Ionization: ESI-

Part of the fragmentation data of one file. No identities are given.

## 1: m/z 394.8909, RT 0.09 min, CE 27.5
n	mass	Abundance
1	146.939	999
2	190.928	956
3	102.949	234
4	69.011	181

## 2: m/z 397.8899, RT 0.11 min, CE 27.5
n	mass	Abundance
1	193.927	999
2	149.937	884
3	91.931	339

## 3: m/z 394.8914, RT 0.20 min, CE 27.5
n	mass	Abundance
1	146.939	999
2	190.928	809
3	102.949	259

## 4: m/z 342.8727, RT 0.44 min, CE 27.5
n	mass	Abundance
1	206.898	999
2	274.885	187

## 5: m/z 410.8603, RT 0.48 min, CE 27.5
n	mass	Abundance
1	206.898	999
2	274.885	506

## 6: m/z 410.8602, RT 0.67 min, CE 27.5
n	mass	Abundance
1	206.898	999
2	274.885	604

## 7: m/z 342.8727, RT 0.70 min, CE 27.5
n	mass	Abundance
1	206.898	999
2	274.885	149

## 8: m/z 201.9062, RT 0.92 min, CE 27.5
n	mass	Abundance
1	116.929	999
2	159.894	86
3	99.926	65
4	100.926	49

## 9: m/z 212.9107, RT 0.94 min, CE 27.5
n	mass	Abundance
1	118.924	999
2	212.911	304
3	177.903	148
4	180.859	97
5	61.988	76

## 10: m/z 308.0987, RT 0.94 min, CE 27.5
n	mass	Abundance
1	87.009	999
2	170.046	164

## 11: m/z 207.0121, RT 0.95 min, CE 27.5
n	mass	Abundance
1	207.012	999
2	69.085	224

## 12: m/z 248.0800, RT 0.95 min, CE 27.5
n	mass	Abundance
1	248.080	999
2	184.002	667
3	112.986	249

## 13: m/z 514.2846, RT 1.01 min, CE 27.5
n	mass	Abundance
1	514.284	999

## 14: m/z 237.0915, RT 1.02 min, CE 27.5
n	mass	Abundance
1	237.091	999
2	68.995	94
3	79.957	91

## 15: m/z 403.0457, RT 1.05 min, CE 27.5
n	mass	Abundance
1	267.073	999
2	115.921	973
3	158.976	529

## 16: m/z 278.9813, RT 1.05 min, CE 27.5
n	mass	Abundance
1	115.921	999

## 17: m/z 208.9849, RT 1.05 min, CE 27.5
n	mass	Abundance
1	124.007	999
2	61.988	320
3	79.957	31

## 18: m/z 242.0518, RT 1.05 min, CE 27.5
n	mass	Abundance
1	61.988	999
2	181.160	478
3	225.150	340
4	110.025	310
5	78.959	254
6	168.044	251

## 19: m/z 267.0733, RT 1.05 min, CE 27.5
n	mass	Abundance
1	135.031	999
2	267.073	593

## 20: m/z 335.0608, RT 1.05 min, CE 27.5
n	mass	Abundance
1	267.073	999
2	135.031	541

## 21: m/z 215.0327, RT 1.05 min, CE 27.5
n	mass	Abundance
1	153.129	999

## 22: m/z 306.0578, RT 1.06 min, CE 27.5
n	mass	Abundance
1	61.988	999
2	115.920	96

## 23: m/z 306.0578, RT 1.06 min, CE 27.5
n	mass	Abundance
1	61.988	999
2	115.921	270
3	158.975	97

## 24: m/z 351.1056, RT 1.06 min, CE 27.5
n	mass	Abundance
1	84.009	999
2	134.047	341

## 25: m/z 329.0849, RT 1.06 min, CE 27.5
n	mass	Abundance
1	61.988	999
2	68.934	80

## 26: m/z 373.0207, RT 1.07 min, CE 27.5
n	mass	Abundance
1	373.021	999
2	233.029	429

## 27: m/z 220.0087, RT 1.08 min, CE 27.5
n	mass	Abundance
1	135.031	999
2	61.988	454

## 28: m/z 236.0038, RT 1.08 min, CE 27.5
n	mass	Abundance
1	151.026	999
2	61.988	208
3	124.007	109

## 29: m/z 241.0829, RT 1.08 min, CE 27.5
n	mass	Abundance
1	196.984	999
2	130.992	478
3	198.067	328
4	173.009	212
5	241.084	204
6	68.996	150
7	142.998	135

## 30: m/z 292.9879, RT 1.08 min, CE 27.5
n	mass	Abundance
1	157.013	999
2	225.001	590
3	135.031	105
